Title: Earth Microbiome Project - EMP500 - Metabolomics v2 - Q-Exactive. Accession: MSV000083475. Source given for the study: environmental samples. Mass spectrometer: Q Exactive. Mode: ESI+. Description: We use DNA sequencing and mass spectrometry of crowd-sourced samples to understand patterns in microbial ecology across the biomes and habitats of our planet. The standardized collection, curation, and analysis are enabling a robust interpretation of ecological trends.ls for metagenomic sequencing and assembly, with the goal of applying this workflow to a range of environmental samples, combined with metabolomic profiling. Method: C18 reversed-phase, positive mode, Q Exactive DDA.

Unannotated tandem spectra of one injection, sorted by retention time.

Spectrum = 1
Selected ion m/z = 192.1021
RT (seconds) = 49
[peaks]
177.0789(7), 192.1018(100)
END

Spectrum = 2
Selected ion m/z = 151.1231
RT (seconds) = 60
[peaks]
67.0546(1), 68.9525(1),
79.1147(1), 109.0761(1),
110.0842(1), 116.9502(1),
123.0447(1), 123.0810(1),
151.1230(100)
END

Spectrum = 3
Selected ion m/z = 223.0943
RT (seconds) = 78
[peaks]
120.0811(11), 121.8431(9),
149.1065(12), 177.1387(18),
205.1336(100), 223.0943(58)
END

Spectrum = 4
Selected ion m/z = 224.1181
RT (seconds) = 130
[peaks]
164.1076(3), 178.1228(16),
188.1062(4), 206.1176(87),
224.1160(100)
END

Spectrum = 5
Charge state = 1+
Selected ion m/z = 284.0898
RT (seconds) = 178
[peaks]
60.0811(6), 68.0994(5),
70.0654(14), 86.0964(10),
143.0609(8), 143.1185(6),
253.9419(5), 280.9705(6),
284.0890(100)
END

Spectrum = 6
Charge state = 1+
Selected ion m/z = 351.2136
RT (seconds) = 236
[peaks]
57.9577(2), 67.0547(2),
70.0656(2), 93.0696(2),
107.0854(4), 109.0652(3),
113.0335(2), 121.1015(2),
123.1653(2), 183.1032(2),
308.0671(4), 315.1958(2),
333.1660(3), 333.2071(8),
333.2556(5), 351.2148(100)
END

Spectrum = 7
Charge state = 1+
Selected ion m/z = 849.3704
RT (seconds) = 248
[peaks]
72.0810(9), 117.0333(2),
119.0492(2), 145.0284(25),
147.0440(53), 177.0547(100),
201.0542(8), 218.1174(6),
235.1442(3), 248.1284(3),
256.0607(5), 291.0649(12),
298.1064(3), 323.0914(62),
341.1135(3), 394.1642(3),
411.1914(14), 422.1602(9),
439.1863(39), 557.2282(2),
585.2238(3), 615.2339(2)
END

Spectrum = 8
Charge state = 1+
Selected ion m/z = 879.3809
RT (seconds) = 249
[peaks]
72.0810(4), 117.0334(2),
145.0283(23), 177.0546(100),
201.0542(3), 248.1278(5),
256.0602(3), 291.0646(6),
323.0912(28), 411.1910(6),
422.1594(3), 439.1859(17)
END

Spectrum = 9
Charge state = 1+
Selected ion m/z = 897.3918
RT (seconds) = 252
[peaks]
72.0810(5), 81.9441(2),
133.0287(4), 145.0283(25),
147.0441(3), 149.0593(4),
165.0549(2), 175.0389(7),
177.0546(100), 178.0576(3),
201.0546(3), 248.1272(3),
265.0856(3), 265.1545(5),
291.1337(4), 293.0819(3),
325.1067(11), 351.0858(6),
378.8882(2), 413.2078(6),
439.1870(6), 474.2130(2),
532.7980(2), 705.1487(3),
849.5378(3), 858.1904(2)
END

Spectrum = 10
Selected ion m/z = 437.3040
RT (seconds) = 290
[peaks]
69.0702(17), 81.0701(16),
93.0698(16), 95.0855(31),
97.0648(11), 105.0699(13),
107.0856(23), 109.1014(20),
119.0855(20), 121.1013(24),
133.1008(17), 135.0805(32),
135.1167(12), 145.1009(15),
147.1168(17), 157.1013(16),
159.1169(30), 161.1321(16),
163.1117(17), 169.1013(11),
171.1164(19), 173.1327(21),
175.1115(13), 175.1480(11),
183.1164(11), 185.1322(16),
187.1479(24), 197.1323(12),
199.1483(11), 211.1483(13),
225.1630(18), 239.1792(11),
285.1850(12), 401.2831(11),
419.2881(33), 437.2985(100)
END

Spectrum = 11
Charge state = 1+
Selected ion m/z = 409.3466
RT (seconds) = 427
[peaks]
69.0702(28), 81.0337(27),
81.0700(40), 83.0856(17),
93.0698(24), 95.0491(22),
95.0855(47), 105.0698(22),
107.0855(37), 109.1010(35),
119.0856(26), 121.1011(33),
123.1168(13), 131.0856(16),
133.1012(35), 135.1171(21),
137.0961(13), 145.1013(24),
147.0805(37), 147.1166(25),
149.1320(16), 157.1012(21),
159.1171(24), 161.1327(27),
173.0962(37), 173.1316(16),
175.1117(100), 177.1635(17),
187.1109(14), 189.1633(15),
201.1632(18), 203.1789(14),
349.2156(26), 367.2268(13),
391.2262(30), 409.3504(69)
END

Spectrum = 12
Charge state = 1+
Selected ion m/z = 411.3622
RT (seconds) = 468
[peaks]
55.0547(12), 57.0703(11),
67.0546(12), 69.0702(34),
71.0858(14), 79.0544(7),
81.0700(44), 83.0857(22),
93.0700(13), 95.0855(33),
97.1011(22), 99.0806(11),
105.0698(11), 107.0856(23),
109.1011(30), 119.0854(10),
121.1012(18), 123.1165(13),
125.0959(14), 133.1011(17),
135.1169(15), 145.1011(11),
147.0805(11), 147.1170(14),
149.1326(15), 159.1165(11),
161.1327(12), 163.1481(12),
175.1483(11), 177.1279(8),
177.1644(7), 189.1117(10),
201.1648(8), 203.1799(8),
393.3609(10), 411.3652(100)
END
